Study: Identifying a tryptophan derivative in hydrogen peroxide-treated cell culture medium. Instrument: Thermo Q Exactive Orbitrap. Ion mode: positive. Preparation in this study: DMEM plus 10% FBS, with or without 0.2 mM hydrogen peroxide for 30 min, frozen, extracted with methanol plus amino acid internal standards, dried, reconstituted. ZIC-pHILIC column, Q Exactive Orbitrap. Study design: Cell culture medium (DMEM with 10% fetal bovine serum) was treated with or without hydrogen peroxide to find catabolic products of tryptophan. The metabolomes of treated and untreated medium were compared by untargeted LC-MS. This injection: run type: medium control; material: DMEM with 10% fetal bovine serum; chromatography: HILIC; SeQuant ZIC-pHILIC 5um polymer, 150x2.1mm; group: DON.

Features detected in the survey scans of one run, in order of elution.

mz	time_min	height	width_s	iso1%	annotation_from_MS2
237.0862	6.32	5.6e5	19	8
162.0758	6.52	3.9e5	21	-
114.0663	6.55	2.9e6	17	3
185.1103	6.62	6.4e5	19	7
166.1235	6.72	5.7e5	7	-
107.0494	6.74	3.7e5	8	7
166.0500	6.76	3.8e6	13	-
294.1536	6.76	1.2e6	29	12
316.1355	6.76	4.3e5	27	-
153.9987	6.76	3.7e5	21	-
149.0230	6.79	4.9e6	22	6
120.1041	6.79	4.6e5	17	-
165.9688	6.81	4.5e5	6	-
190.0492	6.81	3.5e5	22	-
166.0469	6.83	1.1e6	11	10
120.0567	6.83	5.3e5	10	9
176.0703	6.83	3.9e5	10	-
150.1122	6.85	5.2e5	5	-
73.0766	6.85	4.8e5	6	-
98.0716	6.85	4.2e5	5	-
203.2224	6.85	3.6e5	5	-
166.0857	6.87	1.1e8	18	10
120.0807	6.87	4.2e7	18	9
176.1129	6.87	3.9e7	18	0
129.1044	6.87	1.1e7	18	-
103.0545	6.87	3.8e6	18	6
175.1097	6.87	2.9e6	18	-
331.1276	6.87	1.9e6	18	18
118.0653	6.87	1.0e6	17	-
111.0813	6.87	7.7e5	18	-
115.0867	6.87	6.6e5	11	5
341.1548	6.87	6.1e5	15	9
149.0594	6.87	5.0e5	6	11
131.0490	6.87	4.6e5	17	-
107.0494	6.87	4.4e5	11	-
188.0675	6.87	3.7e5	18	-
207.1120	6.87	3.5e5	14	-
148.0390	6.89	1.6e6	22	-	C8H6NO2+
171.1124	6.89	1.3e6	256	7	C8H15N2O2+
128.1013	6.89	6.0e5	15	-
210.0494	6.89	4.5e5	25	12
167.0834	6.89	3.6e5	15	11
166.0501	6.91	3.8e6	9	6
188.0313	6.91	1.5e6	25	7
114.0551	7.00	9.7e5	17	-
115.0522	7.00	6.9e5	15	3
132.1289	7.17	3.3e5	5	-
221.0913	7.20	3.9e5	20	12
139.0977	7.22	2.2e6	14	4
177.0875	7.22	7.8e5	18	-
188.1275	7.22	5.2e5	15	10
168.0763	7.24	1.1e6	18	6
124.0869	7.26	9.2e5	19	4
87.0939	7.26	6.1e5	7	-
212.0943	7.29	1.9e7	24	6
132.1289	7.31	1.3e6	6	8
132.0735	7.31	1.0e6	6	-
209.0914	7.34	2.4e6	17	-	Kynurenine, C10H12N2O3 [M+H]+
134.1058	7.34	3.8e5	18	-
87.0939	7.36	8.1e5	13	-
138.1155	7.36	8.0e5	18	-
132.0737	7.40	1.4e6	10	5
86.0821	7.40	3.5e5	13	5
132.1293	7.42	1.4e6	13	-
132.0185	7.44	3.9e5	6	-
132.1841	7.44	3.5e5	6	-
132.1290	7.46	1.4e6	9	-
126.0775	7.48	4.6e5	13	4
204.1224	7.50	7.2e5	16	-
131.0469	7.54	8.4e6	19	4
130.0499	7.54	1.4e6	16	-
85.0420	7.54	7.7e5	19	-
237.0861	7.54	3.8e5	17	-
87.0939	7.65	1.2e6	6	-
137.0457	7.67	5.1e5	17	-
107.9671	7.67	4.3e5	22	-
106.0865	7.69	1.1e6	17	3
132.0748	7.72	1.1e6	6	-
132.1296	7.74	1.4e6	8	-
132.1017	7.78	1.2e8	20	7
86.0969	7.78	3.8e7	18	0
87.0939	7.78	1.8e6	8	4
69.0705	7.78	6.6e5	17	4
301.0920	7.78	3.5e5	23	-
139.1187	7.80	2.7e7	18	0
92.1106	7.80	1.0e7	18	-
133.0988	7.80	5.5e6	18	6
87.1002	7.80	2.4e6	18	2
138.1156	7.80	8.0e5	17	-
83.0609	7.82	1.0e6	5	-
118.0863	7.84	1.3e7	17	4
280.1381	7.86	6.8e5	18	12
86.0827	7.86	3.6e5	8	-
132.1295	7.89	1.5e6	10	6
83.0609	7.89	9.9e5	56	-
132.0747	7.91	7.4e5	8	-
132.1286	7.96	3.7e5	6	-
156.1063	7.96	3.4e5	16	-
156.0359	7.99	4.6e5	14	-
150.0244	7.99	4.0e5	11	5
150.0580	8.01	3.4e7	16	5	Methionine, C5H11NO2S [M+H]+
133.0316	8.01	6.8e6	16	4
139.0499	8.01	4.6e6	19	4
155.0748	8.01	4.6e5	14	-
156.0717	8.04	4.0e7	17	-
138.0483	8.04	6.9e6	17	-
104.0531	8.04	1.8e6	14	2
109.0635	8.04	1.8e6	16	-
158.0676	8.04	1.7e6	16	-
155.0685	8.04	1.6e6	16	-
151.0552	8.04	4.1e5	16	-
205.0966	8.10	9.1e6	18	10	Tryptophan, C11H12N2O2 [M+H]+
188.0701	8.10	5.1e6	18	8
227.0783	8.10	6.5e5	17	10
88.0762	8.12	2.6e7	14	0
89.0795	8.12	1.2e6	12	5
88.0612	8.15	3.7e5	6	5
164.0914	8.17	9.5e5	14	-
198.1960	8.20	7.1e5	36	8
144.0653	8.40	3.0e6	15	5
98.0604	8.40	1.8e6	15	4
116.0708	8.40	5.1e5	15	3
172.0713	8.40	4.0e5	12	3
128.9535	8.47	4.3e5	30	-
127.0502	8.59	4.5e5	18	3
104.0709	8.61	1.8e6	57	3
129.1022	8.65	1.2e6	17	4
118.1096	8.70	4.0e5	7	-
257.0735	8.75	2.0e6	15	6
118.0628	8.75	7.1e5	5	-
118.1090	8.77	8.0e5	7	-
118.1098	8.79	1.1e6	15	-
123.0967	8.83	5.1e5	15	-
162.0496	8.83	3.8e5	17	-
118.0862	8.86	8.9e7	16	6
72.0813	8.86	2.1e7	16	0
77.0918	8.86	3.5e6	16	-
119.0833	8.86	1.1e6	12	3
73.0847	8.86	9.2e5	15	-
124.0999	8.88	1.8e7	16	-
118.0623	8.90	9.1e5	9	6
118.0633	8.95	1.0e6	15	6
113.0348	8.97	7.9e5	22	4
122.0597	8.97	4.7e5	5	-
95.0244	8.97	3.7e5	20	-
122.1086	9.01	8.7e5	6	-
116.0474	9.01	4.0e5	8	11
117.0444	9.04	5.2e5	10	-
122.1092	9.06	8.9e5	4	-
116.0484	9.09	9.1e5	5	5
75.0761	9.11	4.5e6	15	-
121.0812	9.11	3.2e6	15	-
70.0657	9.11	3.2e6	15	3
121.0875	9.11	9.7e5	16	-
122.0843	9.13	1.2e8	15	0
116.0707	9.13	7.7e7	15	5	C5H10NO2+
117.0677	9.13	4.5e7	15	6
71.0627	9.13	1.8e6	15	3
116.0479	9.18	8.8e5	11	6
117.0448	9.18	5.2e5	10	7
122.1097	9.18	4.3e5	7	-
122.0596	9.20	1.3e6	15	-
158.0920	9.22	6.4e5	14	5
117.0907	9.22	5.8e5	12	-
122.0608	9.24	4.1e5	7	-
182.1248	9.27	3.8e5	7	-
174.1597	9.34	1.2e7	16	7	C8H20N3O+
198.0884	9.34	4.5e6	11	4
129.1021	9.34	2.4e6	16	4
226.0443	9.34	6.2e5	20	8
118.0653	9.34	3.3e5	8	-
182.0807	9.36	5.8e7	15	10
192.1078	9.36	2.1e7	15	-
165.0542	9.36	8.7e6	14	8
136.0754	9.36	8.4e6	16	7	C8H10NO+
123.0440	9.36	3.0e6	14	5
174.0845	9.36	2.6e6	13	-
145.0993	9.36	2.5e6	15	-
234.0764	9.36	1.6e6	46	6
119.0492	9.36	1.5e6	14	6
147.0438	9.36	1.3e6	12	6	C9H7O2+
191.1046	9.36	1.2e6	12	-
213.0977	9.36	1.2e6	24	-
91.0547	9.36	1.0e6	15	6
214.0900	9.36	8.6e5	20	-
130.0675	9.36	7.2e5	13	-
95.0496	9.36	6.2e5	14	4
256.0806	9.36	4.2e5	14	12
204.0626	9.38	7.0e5	16	-
182.1248	9.41	5.9e5	11	8
162.1121	9.54	4.0e6	14	5	C7H16NO3+
146.1173	9.56	2.7e6	15	6	C7H16NO2+
139.0177	9.61	8.3e5	67	-
123.0404	9.61	5.9e5	123	-
128.9535	9.63	3.6e5	15	-
166.0529	9.77	3.7e7	13	6	Methionine sulfoxide, C5H11NO3S [M+H]+
188.0348	9.77	6.0e6	13	4
172.0666	9.80	2.4e6	11	-
149.0265	9.80	2.1e6	13	3	C5H9O3S+
166.0912	9.80	3.7e5	10	4
204.0087	9.80	3.5e5	13	6
102.0554	9.80	3.5e5	11	-
210.0167	9.80	3.3e5	13	4
203.0522	9.89	1.1e6	15	4
156.0766	9.93	5.0e5	37	-
164.0666	9.98	3.8e5	67	4
282.1176	10.00	1.4e6	14	8
147.0221	10.00	6.7e5	12	2
304.0995	10.00	5.5e5	12	10
168.0764	10.10	2.3e6	10	5
177.0877	10.10	4.6e5	8	-
205.0679	10.10	4.4e5	7	5
310.1124	10.17	1.1e6	11	10
199.1801	10.20	8.1e5	22	7
169.1332	10.29	7.0e5	15	6
338.0492	10.39	8.2e5	15	-
340.0463	10.39	6.3e5	15	-
336.0522	10.39	3.3e5	15	-
185.1645	10.42	5.4e6	18	9
713.0654	10.42	3.3e6	13	8
711.0684	10.42	2.8e6	13	9
179.0402	10.42	1.5e6	13	-
177.0432	10.42	1.5e6	13	-
717.0595	10.42	1.4e6	13	8
709.0716	10.42	1.2e6	13	9
211.1437	10.42	3.9e5	14	8
181.0373	10.42	3.8e5	15	-
124.9995	10.47	3.4e5	6	-
310.1252	10.49	2.0e6	11	12
440.0599	10.49	7.5e5	9	11
258.0328	10.52	4.8e6	13	9
198.0968	10.52	1.4e6	11	-
212.1752	10.52	1.2e6	23	13
446.1581	10.55	1.4e6	15	14
397.6451	10.57	1.2e6	12	42
269.0938	10.57	1.2e6	15	27
258.2591	10.57	4.7e5	8	-
257.8086	10.57	3.7e5	13	-
258.1092	10.60	7.6e8	16	9	C8H21NO6P+
104.1073	10.60	9.7e6	16	4
515.2117	10.60	8.3e6	10	16	C16H41N2O12P2+
362.0826	10.60	7.9e6	16	6
262.1020	10.60	7.0e6	10	-
336.0863	10.60	5.5e6	17	8
284.1055	10.60	3.5e6	15	7
184.0730	10.60	2.9e6	16	5	C5H15NO4P+
257.8831	10.60	2.5e6	6	-
361.0862	10.60	1.8e6	16	-
261.6037	10.60	1.6e6	10	-
258.3341	10.60	1.5e6	8	-
124.9998	10.60	1.0e6	8	-
262.6036	10.60	9.6e5	11	-
654.7476	10.60	6.5e5	10	66
259.0345	10.60	4.4e5	6	-
794.2953	10.60	4.3e5	10	-
86.0969	10.60	3.6e5	13	-
665.7445	10.60	3.5e5	8	43
445.1619	10.60	3.4e5	15	-
537.1936	10.63	5.4e6	12	18	C16H40N2NaO12P2+
526.1963	10.63	3.5e6	12	48
534.1850	10.63	6.7e5	12	43
122.0813	10.63	4.4e5	22	-
408.6423	10.63	3.7e5	10	32
405.6336	10.65	8.6e5	13	-
283.1093	10.65	8.2e5	16	-
113.1075	10.65	7.3e5	19	11
258.2602	10.65	4.3e5	13	-
257.9604	10.65	3.6e5	12	-
120.0655	10.68	4.2e7	13	4
102.0553	10.68	5.9e6	13	3
74.0606	10.68	3.7e6	13	2
296.0650	10.68	1.8e6	13	8
132.1042	10.68	1.1e6	7	-
277.0827	10.68	7.7e5	15	25
182.1899	10.68	5.8e5	34	19
107.0657	10.68	5.3e5	13	-
389.1783	10.68	4.1e5	10	-
280.0911	10.71	2.7e7	13	7
125.0760	10.71	5.3e6	13	-
221.0182	10.71	3.6e5	13	-
132.0494	10.74	1.5e6	8	-
131.9936	10.74	4.5e5	7	-
132.0766	10.77	1.2e8	13	4
133.0736	10.77	3.2e6	10	3
132.0485	10.79	8.3e5	10	-
156.1123	10.84	4.3e5	7	7
130.0629	10.86	5.6e6	11	3
170.1648	10.86	1.7e6	24	-
149.0231	10.86	1.6e6	11	5	C8H5O3+
129.0660	10.86	3.3e5	11	-
156.0764	10.88	4.3e7	18	7	histidine, C6H9N3O2 [M+H]+
165.0876	10.88	3.4e7	18	-
94.0625	10.88	8.7e6	12	-
90.0554	10.88	7.3e6	11	2
110.0715	10.88	5.8e6	18	4	C5H8N3+
91.0524	10.88	5.0e6	12	2
118.0792	10.88	4.2e6	16	-
164.0844	10.91	1.4e6	15	-
83.0609	10.95	1.1e6	158	-
178.0582	10.95	1.0e6	18	-
213.0977	10.95	6.9e5	76	9
104.0709	10.95	6.8e5	21	-
164.0907	10.95	4.3e5	15	-
203.0520	10.97	5.3e6	18	4
187.0694	10.97	7.8e5	18	-
383.1148	10.97	4.4e5	19	-
156.1122	10.97	4.1e5	16	-
214.0901	10.97	3.7e5	78	-
148.1051	10.97	3.5e5	5	-
244.0784	10.97	3.4e5	23	-
234.0763	11.00	1.3e6	27	-
131.0195	11.02	5.5e5	4	-
148.0401	11.09	2.5e6	12	-
148.1048	11.09	2.1e6	10	10
152.0445	11.09	9.9e5	14	-
131.0732	11.09	9.9e5	10	-
90.0918	11.09	9.5e5	18	4
153.0285	11.09	6.1e5	14	-
88.0583	11.09	5.0e5	18	-
169.0580	11.09	3.5e5	15	-
170.0549	11.11	1.9e7	15	3
152.0928	11.11	7.1e6	15	-
135.0665	11.11	3.0e6	15	-
131.0738	11.11	1.6e6	9	-
146.0924	11.11	1.3e6	13	5
186.0288	11.11	9.4e5	16	-
103.0522	11.11	5.3e5	8	-
147.0763	11.14	8.4e6	17	-	Glutamine, C5H10N2O3 [M+H]+
148.1058	11.14	3.3e6	11	6
130.0771	11.14	3.9e5	10	-
85.0563	11.14	3.7e5	10	-
149.0703	11.17	8.0e5	16	6
148.0730	11.19	3.0e8	16	6
131.0467	11.19	1.4e8	17	5
130.0498	11.19	3.3e7	19	-
85.0419	11.19	2.7e7	17	4
172.0730	11.19	7.5e6	16	5
295.1386	11.19	6.8e5	11	12
267.0965	11.19	3.4e5	15	-
102.0683	11.21	3.0e6	16	-
126.0220	11.21	1.3e6	11	-	C2H8NO3S+
317.1205	11.21	8.1e5	13	12
192.0366	11.23	4.1e5	18	-
359.1599	11.23	3.3e5	15	20
148.1063	11.30	1.5e6	7	9
148.0609	11.35	3.4e7	10	5
149.0571	11.35	2.9e7	11	5
154.0739	11.35	9.7e6	11	-
84.0449	11.35	3.0e6	13	4
136.0635	11.35	1.2e6	11	-
103.0523	11.35	9.8e5	17	-
153.0769	11.35	7.3e5	11	-
102.0553	11.37	1.2e6	10	2
89.0553	11.37	9.1e5	10	-
184.0277	11.37	7.8e5	18	-
148.0934	11.37	3.8e5	10	-
148.0287	11.37	3.5e5	9	-
90.0554	11.40	1.7e6	11	2
184.0729	11.42	8.9e7	17	6
262.0499	11.45	4.1e6	15	4
206.0548	11.45	2.0e6	15	3
284.0316	11.45	3.3e5	15	-
104.0709	11.49	2.3e6	12	3
118.0864	11.51	5.2e5	11	6
184.1165	11.51	3.4e5	9	-
158.1537	11.53	6.8e5	32	-
139.0550	11.60	2.0e6	11	-
134.0447	11.60	7.9e5	11	4
135.0418	11.60	4.7e5	11	-
76.0399	11.69	8.8e6	13	2
216.0626	11.69	3.3e6	11	3
238.0444	11.69	9.8e5	11	4
234.0765	11.69	9.6e5	153	6
79.0436	11.71	1.2e6	14	-
77.0369	11.71	6.8e5	13	4
83.0609	11.74	9.1e5	218	-
119.0582	11.76	2.4e6	13	2
118.0612	11.78	2.4e7	13	0	C3H8N3O2+
119.0644	11.78	7.7e5	13	-
106.0502	11.81	1.0e7	14	3	C3H7NO3 [M+H]+
88.0399	11.81	5.8e5	15	-
110.0573	11.83	2.9e6	14	-
107.0472	11.83	1.1e6	14	2
150.0136	11.86	4.4e5	14	-
176.1027	11.92	5.7e5	13	4
365.1045	12.02	4.8e5	16	10
192.0321	12.11	8.2e5	18	4
146.9801	12.27	1.2e6	794	-
241.0305	12.51	4.6e5	14	5
146.1286	12.53	4.9e5	15	3
88.0763	12.64	3.5e5	29	3
106.0866	12.67	3.7e6	22	4
258.1095	12.67	2.8e6	6	-
148.0732	12.67	1.5e6	6	3
131.0469	12.67	9.5e5	6	-
128.9535	12.83	5.4e5	110	-
203.0521	13.11	3.5e6	17	5
244.0786	13.11	6.9e5	15	6
164.0666	13.35	7.1e5	155	-
337.1709	13.40	1.9e6	14	11
